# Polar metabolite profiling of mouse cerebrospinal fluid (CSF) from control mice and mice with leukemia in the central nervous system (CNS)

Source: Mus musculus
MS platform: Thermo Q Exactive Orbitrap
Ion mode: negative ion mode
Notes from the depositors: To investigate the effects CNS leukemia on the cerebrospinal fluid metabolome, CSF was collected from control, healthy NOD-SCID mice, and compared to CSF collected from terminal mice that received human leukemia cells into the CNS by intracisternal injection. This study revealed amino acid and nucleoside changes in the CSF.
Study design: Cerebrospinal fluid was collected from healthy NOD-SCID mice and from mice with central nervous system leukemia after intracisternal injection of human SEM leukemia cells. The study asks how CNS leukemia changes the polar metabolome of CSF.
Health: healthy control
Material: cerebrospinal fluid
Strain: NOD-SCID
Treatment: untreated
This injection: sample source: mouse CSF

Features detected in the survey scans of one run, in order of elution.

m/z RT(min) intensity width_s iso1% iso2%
385.042 3.57 1.3e6 27 22 -
183.066 3.57 9.5e5 11 - -
426.977 3.57 9.1e5 14 - -
133.041 3.57 7.0e5 21 - -
155.035 3.57 6.1e5 61 - -
275.988 3.57 5.8e5 4 - -
88.040 3.57 4.6e5 10 - -
554.933 3.59 4.2e5 13 - -
275.041 3.60 3.4e6 19 - -
426.962 3.60 1.7e6 21 - -
111.020 3.60 1.0e6 13 - -
183.078 3.60 9.1e5 35 - -
322.981 3.60 7.7e5 14 - -
87.045 3.60 5.8e5 16 - -
124.060 3.60 4.3e5 10 - -
427.176 3.60 4.3e5 21 - -
106.023 3.60 4.0e5 10 - -
100.986 3.60 4.0e5 6 - -
153.988 3.60 4.0e5 17 - -
854.888 3.62 2.5e6 24 47 38
274.985 3.62 2.4e6 25 - -
151.963 3.62 1.5e6 13 - -
187.960 3.62 7.2e5 10 - -
169.014 3.62 6.6e5 27 - -
426.700 3.62 6.6e5 15 - -
241.036 3.62 4.3e5 8 - -
209.009 3.62 4.3e5 6 - -
201.041 3.62 3.8e5 11 - -
335.947 3.62 3.8e5 6 - -
426.968 3.64 2.6e6 27 - -
294.961 3.65 3.0e6 31 - -
153.007 3.65 1.3e6 27 - -
227.067 3.65 1.0e6 12 - -
210.041 3.65 8.6e5 10 - -
462.901 3.65 8.2e5 7 - -
88.004 3.65 7.0e5 113 - -
414.920 3.65 6.2e5 34 - -
183.030 3.65 5.8e5 29 - -
427.169 3.65 5.6e5 10 - -
400.949 3.65 5.3e5 23 - -
